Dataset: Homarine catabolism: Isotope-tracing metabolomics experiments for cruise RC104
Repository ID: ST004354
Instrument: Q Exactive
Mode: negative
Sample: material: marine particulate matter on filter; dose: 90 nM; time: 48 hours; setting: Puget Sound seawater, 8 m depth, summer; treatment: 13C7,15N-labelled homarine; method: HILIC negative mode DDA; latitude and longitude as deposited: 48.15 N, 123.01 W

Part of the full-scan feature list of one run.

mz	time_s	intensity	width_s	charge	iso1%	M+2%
82.974	1405	3.5e4	6	-	-	-
266.929	1406	7.2e4	26	-	-	-
106.016	1406	6.7e4	9	-	-	-
122.043	1406	3.8e4	5	-	-	-
142.061	1407	6.4e4	15	-	-	-
119.060	1407	6.0e4	23	-	-	-
443.353	1407	5.3e4	12	-	-	-
118.941	1407	5.2e4	21	-	-	-
230.924	1408	9.0e4	28	-	-	-
161.082	1408	7.8e4	10	-	-	-
228.088	1408	7.0e4	26	-	-	-
162.077	1408	7.0e4	18	-	-	-
203.093	1408	6.5e4	19	-	-	-
196.072	1408	6.4e4	12	-	-	-
80.024	1408	6.2e4	14	-	-	-
215.057	1408	6.1e4	7	-	-	-
206.056	1408	5.9e4	13	-	-	-
410.367	1410	1.0e5	22	-	-	-
180.925	1410	8.9e4	29	-	-	-
251.421	1410	7.5e4	12	-	-	-
284.407	1410	7.2e4	16	-	-	-
173.082	1410	6.8e4	28	-	-	-
81.014	1410	4.6e4	8	-	-	-
93.044	1411	9.8e4	15	-	-	-
198.078	1411	8.4e4	20	-	-	-
109.014	1411	6.9e4	13	-	-	-
153.041	1411	6.2e4	8	-	-	-
304.403	1412	8.2e4	12	-	-	-
192.041	1412	8.1e4	17	-	-	-
500.815	1412	6.2e4	7	-	-	-
184.062	1412	6.0e4	24	-	-	-
174.030	1412	5.6e4	17	-	-	-
185.082	1412	5.2e4	7	-	-	-
115.039	1412	4.7e4	10	-	-	-
84.044	1412	4.5e4	17	-	-	-
288.887	1412	4.3e4	29	-	-	-
443.852	1412	3.7e4	9	-	-	-
434.843	1413	1.2e5	41	-	-	-
92.013	1413	8.8e4	23	-	-	-
133.059	1413	8.5e4	40	-	-	-
92.049	1413	7.7e4	111	-	-	-
146.054	1413	6.8e4	23	-	-	-
112.998	1413	6.1e4	11	-	-	-
99.007	1413	4.2e4	17	-	-	-
172.062	1414	1.2e5	64	-	-	-
108.044	1414	9.9e4	29	-	-	-
192.077	1414	9.1e4	40	-	-	-
108.038	1414	9.0e4	46	-	-	-
214.073	1414	8.7e4	20	-	-	-
158.046	1414	8.5e4	12	-	-	-
76.969	1414	8.3e4	10	-	-	-
77.013	1414	6.9e4	17	-	-	-
206.068	1414	6.2e4	19	-	-	-
246.898	1414	5.9e4	11	-	-	-
148.062	1414	5.8e4	6	-	-	-
138.038	1414	5.8e4	20	-	-	-
151.025	1414	5.7e4	6	-	-	-
223.083	1414	5.4e4	6	-	-	-
245.079	1414	3.7e4	7	-	-	-
73.028	1415	8.7e4	15	-	-	-
288.920	1415	6.5e4	26	-	-	-
376.881	1415	5.5e4	16	-	-	-
155.035	1415	4.4e4	9	-	-	-
238.913	1416	1.1e5	28	-	-	-
458.858	1416	9.1e4	38	-	-	-
337.887	1416	8.5e4	14	-	-	-
138.019	1416	8.1e4	18	-	-	-
80.000	1416	7.6e4	11	-	-	-
151.069	1416	7.1e4	11	-	-	-
284.905	1416	6.6e4	17	-	-	-
139.061	1416	6.1e4	28	-	-	-
140.034	1416	5.5e4	11	-	-	-
162.041	1416	5.0e4	16	-	-	-
61.008	1416	4.8e4	20	-	-	-
727.759	1416	4.0e4	11	-	-	-
258.909	1417	1.1e5	24	-	-	-
119.035	1417	8.3e4	12	-	-	-
204.088	1417	8.1e4	13	-	-	-
244.084	1417	7.7e4	18	-	-	-
232.083	1418	9.0e4	18	-	-	-
83.000	1418	7.9e4	12	-	-	-
419.867	1418	7.9e4	14	-	-	-
61.002	1418	7.4e4	8	-	-	-
707.766	1418	6.8e4	10	-	-	-
162.997	1418	6.1e4	24	-	-	-
174.078	1418	5.9e4	23	-	-	-
95.979	1418	5.4e4	10	-	-	-
210.078	1418	4.3e4	7	-	-	-
186.078	1418	1.1e5	48	-	-	-
124.039	1418	9.5e4	20	-	-	-
87.044	1418	9.2e4	21	-	-	-
148.014	1418	6.2e4	9	-	-	-
246.099	1418	6.1e4	16	-	-	-
215.057	1418	5.9e4	6	-	-	-
143.107	1418	5.3e4	26	-	-	-
176.065	1418	5.3e4	12	-	-	-
90.018	1418	5.2e4	8	-	-	-
121.027	1420	9.4e4	11	-	-	-
95.060	1420	8.0e4	29	-	-	-
199.062	1420	6.9e4	17	-	-	-
760.748	1421	1.0e5	10	-	-	-
134.972	1421	6.1e4	28	-	-	-
158.046	1422	7.0e4	7	-	-	-
174.041	1422	6.7e4	21	-	-	-
215.009	1422	5.8e4	11	-	-	-
61.003	1423	7.3e4	12	-	-	-
89.023	1423	6.4e4	22	-	-	-
515.850	1424	9.6e4	12	-	-	-
304.901	1424	9.0e4	17	-	-	-
230.104	1425	6.4e4	7	-	-	-
305.919	1425	5.2e4	8	-	-	-
235.083	1425	6.5e4	7	-	-	-
112.014	1426	9.4e4	21	-	-	-
99.027	1426	8.8e4	35	-	-	-
96.044	1426	7.9e4	22	-	-	-
590.801	1426	7.9e4	11	-	-	-
205.159	1426	7.1e4	20	-	-	-
274.926	1426	6.6e4	12	-	-	-
219.088	1427	1.0e5	21	-	-	-
496.835	1427	8.1e4	14	-	-	-
171.040	1427	6.5e4	11	-	-	-
230.947	1428	9.8e4	16	-	-	-
132.029	1428	9.2e4	9	-	-	-
147.055	1428	8.5e4	27	-	-	-
486.854	1428	7.2e4	9	-	-	-
120.971	1429	7.2e4	4	-	-	-
162.921	1429	6.0e4	14	-	-	-
92.013	1430	1.2e5	24	-	-	-
216.088	1430	1.1e5	59	-	-	-
164.082	1430	8.5e4	29	-	-	-
125.071	1430	7.5e4	27	-	-	-
61.003	1430	5.6e4	7	-	-	-
71.012	1432	1.2e5	30	-	-	-
165.077	1432	1.2e5	18	-	-	-
126.038	1432	7.6e4	31	-	-	-
66.017	1432	7.3e4	13	-	-	-
124.039	1433	1.1e5	10	-	-	-
135.038	1433	9.2e4	38	-	-	-
560.816	1433	8.2e4	7	-	-	-
220.083	1433	7.8e4	5	-	-	-
107.037	1433	7.8e4	14	-	-	-
164.977	1433	7.2e4	11	-	-	-
98.043	1433	6.4e4	7	-	-	-
587.797	1433	5.7e4	4	-	-	-
496.336	1434	1.2e5	17	-	-	-
503.823	1434	1.0e5	22	-	-	-
168.972	1435	1.0e5	9	-	-	-
163.498	1435	9.6e4	23	-	-	-
162.423	1435	7.0e4	9	-	-	-
271.938	1435	6.5e4	11	-	-	-
93.019	1435	6.5e4	8	-	-	-
310.935	1435	6.3e4	9	-	-	-
153.041	1436	1.2e5	16	-	-	-
749.760	1436	1.2e5	11	-	-	-
716.787	1436	9.4e4	7	-	-	-
214.073	1436	8.6e4	17	-	-	-
89.023	1436	8.4e4	8	-	-	-
556.804	1437	1.1e5	6	-	-	-
200.057	1437	1.1e5	29	-	-	-
142.040	1438	8.7e4	53	-	-	-
185.971	1438	8.0e4	6	-	-	-
257.922	1438	7.0e4	4	-	-	-
108.027	1438	1.2e5	42	-	-	-
168.077	1438	1.1e5	33	-	-	-
207.088	1438	1.0e5	11	-	-	-
119.035	1438	9.4e4	21	-	-	-
125.071	1438	9.3e4	6	-	-	-
158.955	1438	8.1e4	36	-	-	-
758.779	1439	9.7e4	9	-	-	-
372.878	1439	8.3e4	13	-	-	-
173.082	1440	1.0e5	20	-	-	-
140.034	1440	9.4e4	7	-	-	-
146.071	1441	1.2e5	21	-	-	-
134.972	1441	9.9e4	12	-	-	-
736.796	1441	9.2e4	6	-	-	-
503.823	1442	1.2e5	13	-	-	-
195.052	1442	1.2e5	46	-	-	-
93.027	1442	1.1e5	25	-	-	-
144.019	1442	1.0e5	24	-	-	-
772.244	1442	1.0e5	13	-	-	-
153.066	1442	9.1e4	40	-	-	-
779.730	1442	8.2e4	10	-	-	-
112.998	1442	7.6e4	15	-	-	-
131.045	1442	7.2e4	11	-	-	-
410.866	1443	1.2e5	10	-	-	-
410.368	1443	1.2e5	24	-	-	-
148.014	1443	1.1e5	9	-	-	-
93.044	1443	1.1e5	29	-	-	-
108.044	1443	7.0e4	6	-	-	-
223.083	1444	8.6e4	6	-	-	-
85.028	1444	7.8e4	8	-	-	-
99.055	1445	1.2e5	17	-	-	-
112.027	1445	1.1e5	9	-	-	-
107.011	1445	7.2e4	5	-	-	-
524.868	1446	9.4e4	11	-	-	-
390.371	1447	8.5e4	18	-	-	-
685.789	1448	1.2e5	14	-	-	-
727.760	1448	1.1e5	5	-	-	-
165.077	1448	1.1e5	13	-	-	-
449.861	1448	8.9e4	5	-	-	-
